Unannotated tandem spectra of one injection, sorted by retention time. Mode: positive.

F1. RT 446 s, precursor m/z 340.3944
95.0822=60, 143.0005=57, 172.9601=212, 179.0562=87, 195.0452=54, 196.0379=54, 213.9751=67, 253.2167=301, 271.2283=439, 272.2273=112, 273.2380=74, 296.3376=93, 298.3474=177, 299.3571=69, 323.1280=63, 324.1551=70, 325.1439=212, 326.1545=81, 327.1717=61, 338.3788=1949, 340.3934=10000

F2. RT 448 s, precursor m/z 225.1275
99.9722=3022, 113.9476=2461, 113.9658=10000, 137.0896=3179, 137.1152=3022, 138.9722=2585, 141.9331=2274, 141.9609=2336, 155.9788=2461, 161.1345=2991, 161.9789=3457, 165.0355=2803, 171.1367=2461, 173.0089=3428, 179.0483=2212, 181.0363=2087, 182.9620=6201, 182.9895=5918, 183.0275=2742, 183.0800=2461, 183.1353=2242, 184.9891=6138, 188.0029=2180, 199.0138=3987, 200.9696=6230, 209.0776=2274, 210.0281=2803, 213.0525=2461

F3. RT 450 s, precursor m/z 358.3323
181.0491=1230, 182.9096=1560, 190.1347=396, 197.0470=2307, 213.0419=1208, 220.1086=1890, 253.2133=1077, 259.0121=396, 271.2222=1780, 275.1548=1890, 280.0495=1956, 291.0287=1362, 293.8100=1208, 313.2782=2263, 319.2800=1187, 320.2796=1516, 333.3093=1252, 334.3051=1274, 343.1600=2527, 356.4124=1670, 358.3354=10000

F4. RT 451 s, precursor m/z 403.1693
157.9926=587, 183.0462=463, 188.1401=515, 221.0760=580, 224.0829=444, 230.0462=457, 258.0973=822, 271.2223=626, 323.1314=783, 323.1719=470, 325.1469=4749, 326.1493=535, 327.1714=522, 335.2531=1873, 342.1564=881, 343.1557=10000, 343.3106=646, 344.1263=496, 344.1544=502, 359.9930=828, 361.1209=900, 363.1117=541, 366.1767=5649, 368.1721=515, 368.2658=483, 386.3187=450, 400.4458=437, 403.1671=2401

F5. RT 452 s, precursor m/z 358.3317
113.0975=7326, 146.9552=10000, 180.0354=8417, 211.0085=6436, 234.9641=7824, 243.2890=4751, 260.0560=5447, 271.2298=5447, 272.2253=8220, 274.0464=5150, 277.9551=6733, 297.0084=7033, 324.9393=4652, 326.1458=6436, 328.0125=8909, 333.2974=8315, 356.4120=6040, 356.4316=7230

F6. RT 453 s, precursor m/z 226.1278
83.0854=1862, 111.9698=1017, 112.9694=1746, 113.9643=10000, 114.9688=1595, 115.9633=1595, 116.9559=1168, 116.9711=1064, 127.1123=1954, 142.9982=1399, 143.9568=3157, 155.0327=1283, 156.9929=2416, 168.9214=1179, 170.0425=1156, 183.0185=1365, 184.9833=3965, 193.0986=1942, 197.1030=1329, 199.0237=2208, 201.9732=2173, 202.0600=1202, 206.1029=1735, 207.2102=1492, 224.0444=1041

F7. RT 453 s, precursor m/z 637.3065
231.0515=2800, 252.0410=2037, 257.0667=1875, 271.2301=1689, 277.0594=2037, 301.8312=1620, 311.1636=1366, 311.8154=2153, 323.1274=1736, 327.1512=1389, 327.7902=1505, 335.2604=2130, 337.2390=1666, 343.1596=2847, 345.0655=1829, 345.1584=1412, 393.0771=3311, 426.7974=2268, 464.2157=1573, 465.1702=1945, 469.1151=1320, 508.1500=1921, 525.1787=3750, 581.2446=4121, 582.2479=5229, 595.2069=1505, 634.4711=1412, 637.3046=10000

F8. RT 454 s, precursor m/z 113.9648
89.9530=1093, 113.9658=10000

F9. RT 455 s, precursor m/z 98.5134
77.9949=2522, 81.9357=3193, 82.9949=6050, 87.0044=10000, 88.0072=7393, 90.0087=8237, 97.0051=9160

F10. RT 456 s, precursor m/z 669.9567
89.0622=1108, 97.0999=749, 115.9614=720, 124.0804=977, 133.0842=1652, 137.9692=742, 166.0932=837, 177.1134=2034, 270.2817=940, 289.1745=955, 331.1766=1556, 335.2529=2571, 339.7194=764, 377.2151=1300, 410.2912=668, 421.2420=683, 463.2475=1718, 545.3691=903, 655.3443=903, 658.9678=764, 661.4337=991, 661.9414=1042, 667.4681=1190, 667.9810=881, 669.9545=10000

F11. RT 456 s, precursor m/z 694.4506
133.0910=1186, 155.1010=1186, 166.0902=1118, 173.9556=807, 223.1604=778, 254.1439=768, 297.2549=719, 328.1379=836, 335.2604=748, 341.3443=758, 377.2117=1409, 383.2073=2177, 402.2467=797, 443.3225=942, 513.1363=729, 583.0555=729, 602.8765=739, 604.6915=884, 611.3522=1118, 640.4371=914, 662.9429=952, 666.8977=836, 679.3307=787, 691.5007=1477, 691.9650=2274, 692.3663=768, 692.4783=1224, 694.4506=10000

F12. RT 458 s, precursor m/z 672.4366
89.0618=1827, 112.0636=2527, 156.9832=3252, 218.1443=1747, 254.1540=2097, 265.1658=1854, 283.0556=2285, 302.1228=2124, 314.0893=1909, 325.1427=2070, 335.2505=4597, 336.2541=6157, 337.2677=1774, 351.1835=2366, 355.7151=1963, 363.2511=1936, 403.3188=2017, 416.8206=3225, 509.1067=1613, 551.0073=1882, 574.0574=1936, 619.7830=2097, 620.8606=2339, 628.9094=2795, 649.4064=1747, 669.6104=1666, 669.9393=5137, 672.4360=10000

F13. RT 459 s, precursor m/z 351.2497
174.9729=157, 182.9563=189, 217.0144=170, 251.0791=178, 277.0736=121, 280.9246=173, 281.0735=259, 307.1313=168, 309.2410=149, 311.8768=105, 313.1848=181, 326.0266=168, 329.1816=435, 334.3466=189, 335.1151=139, 336.3023=217, 347.1976=202, 349.3570=1093, 349.7008=97, 351.2502=10000

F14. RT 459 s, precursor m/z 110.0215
82.9955=1677, 88.0075=2754, 89.0089=5986, 90.0070=5391, 97.9529=2754, 99.0143=10000, 110.0240=9639

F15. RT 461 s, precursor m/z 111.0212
87.0095=3460, 87.9363=1846, 90.0065=1893, 91.0097=2757, 98.9717=1472, 99.0116=6334, 99.0743=725, 100.0149=5398, 111.0228=10000

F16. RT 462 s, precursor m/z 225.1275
97.9666=4268, 100.9673=2087, 113.9622=1931, 133.1004=2927, 137.9562=2866, 138.9730=2959, 141.9367=2274, 141.9574=4424, 143.9673=2585, 151.1477=3083, 155.9752=2524, 159.9455=2959, 161.9678=966, 178.9875=1807, 182.9604=10000, 182.9900=2678, 183.8118=934, 183.9850=1744, 184.9542=4641, 186.0247=2678, 189.9988=1309, 199.0834=2150, 200.0260=1028, 200.9733=7197, 201.9729=3303, 202.9775=2150, 203.0382=2180, 208.0334=2336

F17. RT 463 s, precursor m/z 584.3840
205.0683=1730, 242.1279=1813, 244.0404=1479, 256.9536=1813, 262.0518=1625, 273.1120=1479, 297.9002=1917, 302.1433=1395, 315.2703=1312, 333.3183=1271, 333.8029=1208, 335.2580=1250, 341.2108=1354, 354.2017=1292, 374.1846=6831, 377.1908=1208, 414.2176=1250, 415.2159=2417, 458.2402=1583, 461.2731=1542, 502.0634=1730, 518.3315=1854, 540.1603=1250, 560.1754=1354, 581.6954=1333, 581.9121=1312, 582.3945=2500, 584.3778=10000

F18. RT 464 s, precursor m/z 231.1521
125.0946=1528, 127.9799=3071, 131.9711=1584, 139.9879=5034, 156.9738=1556, 158.0097=2595, 168.0104=2622, 170.0242=1669, 176.0195=1556, 178.0691=1697, 182.0082=2651, 182.0237=2524, 184.0092=2861, 184.0410=2090, 186.0392=1865, 188.0436=1627, 190.1239=5791, 196.0408=2075, 199.0522=2300, 199.1283=7842, 208.1356=10000, 210.0536=2103, 210.1380=1824, 216.1479=2090, 219.1464=3828, 227.0828=1599, 228.0982=1740, 231.1505=9595

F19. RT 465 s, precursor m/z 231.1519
101.9826=2842, 116.0449=3391, 116.9706=3081, 128.9676=2705, 154.9991=2534, 156.0097=3494, 157.0277=3152, 157.9926=2773, 168.0105=5684, 170.0115=3938, 171.0181=4041, 178.1151=4211, 182.0290=3425, 184.0000=3425, 190.1185=6196, 194.0250=2773, 196.0434=2705, 199.0374=4692, 199.1305=3767, 201.8954=4487, 208.1329=10000, 211.0334=3115, 211.1411=4246, 213.0696=3013, 214.0671=2773, 219.1530=3459, 220.0615=3289, 231.1514=2637

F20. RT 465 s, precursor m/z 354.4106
81.0684=173, 111.0646=346, 113.0706=264, 128.1054=191, 129.0719=230, 157.0022=258, 186.0389=180, 230.0319=175, 244.0978=228, 251.2750=262, 255.2404=205, 266.1199=180, 271.1405=223, 285.2888=196, 313.2912=476, 314.2896=488, 315.2914=201, 320.2698=232, 329.2696=296, 331.3019=1976, 332.3065=438, 339.0252=180, 342.1958=269, 342.2747=264, 350.3081=212, 351.3057=210, 352.3931=1390, 354.4075=10000

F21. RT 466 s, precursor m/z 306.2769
135.9272=1921, 213.9901=1488, 229.0382=1356, 260.0588=1375, 265.0910=1394, 290.8663=1224, 304.3050=1884, 306.2787=10000

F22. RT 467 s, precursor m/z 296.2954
111.1164=288, 127.9542=205, 153.1605=364, 154.9903=311, 172.9941=185, 178.9990=205, 181.9652=60, 188.1270=262, 198.1764=202, 213.0090=278, 213.8984=245, 228.1157=222, 231.9001=285, 231.9558=215, 254.8910=205, 256.2554=427, 257.9082=113, 280.0292=321, 296.2944=10000

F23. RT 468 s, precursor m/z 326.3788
93.0722=260, 123.1217=298, 139.1533=65, 206.0749=301, 211.0218=189, 245.8710=224, 251.8432=389, 260.8281=186, 261.8903=133, 263.8928=121, 284.2928=2720, 285.2920=564, 286.3076=227, 302.9139=218, 307.2670=142, 310.3065=159, 324.3359=233, 326.3770=10000

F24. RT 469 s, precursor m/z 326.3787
111.1181=132, 158.9974=253, 199.1680=268, 212.8667=221, 243.8806=214, 245.8782=178, 246.8599=285, 248.8578=64, 267.2415=307, 271.2356=303, 275.0065=61, 284.2993=1635, 285.1524=225, 285.2990=739, 290.8877=232, 302.8716=243, 312.1814=146, 324.3319=300, 326.3781=10000

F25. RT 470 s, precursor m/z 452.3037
98.9831=2295, 126.0275=2318, 133.0861=4023, 155.9539=1637, 202.0856=1455, 209.0263=1409, 222.9058=1978, 238.8452=2795, 283.8204=1818, 307.8415=1364, 320.8717=1545, 324.1474=1682, 329.1873=2046, 341.2968=1432, 364.1628=1591, 366.1542=1682, 366.1752=2659, 366.2499=1545, 368.7028=2181, 386.7301=1364, 398.7977=1409, 409.2071=1432, 412.1708=1637, 413.1972=1591, 413.3643=1682, 428.3055=1500, 450.4619=2681, 452.3048=10000

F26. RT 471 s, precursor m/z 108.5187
89.0085=2427, 96.5164=2338, 97.5144=2092, 98.0134=2092, 98.5143=10000, 100.7298=445, 102.1560=1024

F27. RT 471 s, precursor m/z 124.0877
100.9515=1262, 113.9612=781, 115.9654=406, 124.0894=10000

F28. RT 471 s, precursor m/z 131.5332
90.9005=2271, 91.0129=3591, 94.0553=1925, 108.0469=1035, 111.0224=10000, 115.9673=2299, 117.9599=2759, 126.9681=5659, 127.1465=603

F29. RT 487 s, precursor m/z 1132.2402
284.3283=241, 296.3351=283, 536.6101=4265, 536.7830=234, 537.6129=1472, 538.6192=743, 550.6264=10000, 551.6255=2761, 551.6937=343, 551.7227=311, 552.6204=255

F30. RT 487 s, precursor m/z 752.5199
89.0617=3424, 113.0658=4674, 113.1318=4566, 133.0870=10000, 161.1181=3207, 177.1105=6956, 178.1166=3915, 195.1266=5054, 221.1350=2500, 265.1543=2391, 353.2220=4294, 397.2576=2065, 422.4603=2717, 485.3409=1413, 723.4304=5054, 750.4951=4022, 750.5349=3370

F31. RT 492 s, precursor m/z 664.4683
88.0475=3435, 89.0598=3131, 111.1198=3131, 113.1288=1947, 117.0908=3893, 133.0877=5152, 177.1242=2061, 183.2170=3053, 197.2442=1947, 221.1409=3359, 222.1404=3893, 243.1474=3131, 265.1643=10000, 266.1704=3511, 281.7461=3817, 283.1680=2519, 287.1820=3511, 298.3210=2023, 341.3299=1909, 343.3659=2443, 347.2813=2481, 385.3688=6452, 485.3036=3817, 514.3451=2215, 538.3351=2367, 550.6250=2329, 658.3837=2215, 662.4254=2595

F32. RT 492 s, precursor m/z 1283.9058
89.0579=862, 90.0617=718, 117.0919=523, 131.0832=428, 133.0845=2610, 159.1015=401, 175.0956=1057, 177.1125=3350, 205.1452=401, 212.2466=423, 221.1407=935, 253.2847=406, 255.3046=406, 266.1641=484, 341.3385=1797, 342.3475=779, 385.3783=662, 398.2413=529, 705.4666=529, 756.5964=412, 781.6393=440, 957.6572=468, 1278.8435=612, 1279.8241=1820, 1280.8423=2064, 1280.9510=423, 1281.8278=862, 1283.9037=10000

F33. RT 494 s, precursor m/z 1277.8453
451.6628=215, 550.6093=873, 551.5930=909, 551.6257=526, 1275.3036=179, 1275.3622=825, 1277.8340=10000

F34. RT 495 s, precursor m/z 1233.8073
138.0247=253, 230.8956=253, 350.3621=155, 383.0096=268, 515.8301=253, 535.4138=282, 550.5818=408, 1112.7312=620, 1148.1183=253, 1164.1904=253, 1173.7655=324, 1210.1348=535, 1228.1914=183, 1230.3113=352, 1231.7146=479, 1233.7977=10000

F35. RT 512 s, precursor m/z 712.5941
97.0983=471, 131.0699=516, 134.0891=362, 177.1108=724, 253.2816=223, 341.3454=233, 353.2192=491, 415.2401=307, 459.2700=605, 460.2396=84, 515.0958=94, 624.4551=278, 624.5172=302, 645.4885=2766, 646.4921=645, 646.5208=466, 647.5021=298, 657.4330=149, 667.5718=446, 667.6753=129, 677.4299=268, 697.5323=372, 703.9335=109, 707.2935=129, 712.5953=10000

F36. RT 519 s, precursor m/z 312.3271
312.3261=10000, 312.3625=4067

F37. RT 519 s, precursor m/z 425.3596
101.0437=255, 425.3602=10000

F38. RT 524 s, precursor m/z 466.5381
89.0613=1157, 172.1965=239, 211.9377=239, 277.1641=239, 387.3219=678, 400.7716=239, 464.3608=1024, 466.5341=10000

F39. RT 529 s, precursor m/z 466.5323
101.8396=267, 171.7286=267, 224.8037=1293, 266.6748=267, 357.0037=267, 466.5379=10000

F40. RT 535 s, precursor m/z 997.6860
117.0920=435, 215.1036=133, 298.3609=839, 329.1420=140, 439.9001=133, 550.6337=729, 563.0811=169, 693.0310=140, 781.5293=515, 867.5754=508, 907.0603=324, 937.6694=1656, 938.6858=641, 995.6405=258, 997.6815=10000

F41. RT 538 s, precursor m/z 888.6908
136.0989=1655, 191.1177=408, 246.8686=408, 355.0992=1678, 428.1940=408, 435.5305=431, 507.4098=1088, 549.4517=453, 695.5836=1565, 723.4846=1179, 754.1097=408, 867.9348=1996, 872.6569=1111, 885.2669=2722, 885.7375=816, 888.6978=10000

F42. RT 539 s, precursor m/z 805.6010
617.0397=75, 805.5991=10000

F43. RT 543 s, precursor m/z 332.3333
190.8842=1575, 250.1042=1108, 332.3292=10000

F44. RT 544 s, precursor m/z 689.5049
84.9128=1091, 147.8842=302, 200.8791=302, 231.1666=1359, 550.6457=503, 633.6500=403, 653.5756=554, 674.7721=721, 689.5121=10000

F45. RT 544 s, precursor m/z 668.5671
134.0864=1026, 154.1803=362, 180.9127=1066, 289.1602=1248, 448.0402=362, 548.5897=986, 550.6265=3823, 551.6247=3462, 552.6401=1107, 651.5383=1086, 652.5372=805, 666.9556=1167, 668.5707=10000

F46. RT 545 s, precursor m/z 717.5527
394.7910=812, 517.4376=356, 629.1492=356, 656.4958=970, 688.1744=356, 713.5890=673, 717.5462=10000

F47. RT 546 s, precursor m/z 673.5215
75.0576=76, 176.8709=85, 220.7502=80, 267.9276=76, 315.8535=76, 565.6245=186, 670.7051=156, 671.5818=148, 673.5179=10000

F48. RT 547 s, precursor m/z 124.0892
123.9638=1398, 124.0889=10000

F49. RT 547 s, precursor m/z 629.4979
207.1522=10000, 313.7082=2195, 427.0344=2195, 550.6269=7559

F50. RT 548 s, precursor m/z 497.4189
110.9090=144, 190.8987=649, 263.8704=537, 270.3168=681, 412.4355=144, 462.2980=144, 476.4008=753, 494.5680=1722, 495.5728=2172, 497.4156=10000

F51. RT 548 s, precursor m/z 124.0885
84.9455=1929, 124.0865=10000

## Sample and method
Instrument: maXis
Study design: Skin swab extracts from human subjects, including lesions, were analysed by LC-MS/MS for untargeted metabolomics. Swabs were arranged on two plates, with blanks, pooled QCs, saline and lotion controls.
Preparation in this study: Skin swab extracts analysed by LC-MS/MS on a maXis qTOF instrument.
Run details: run type: standard; material: Aveeno body product (lotion)
Title: skin swabs
Keywords: skin swabs, lesions
Repository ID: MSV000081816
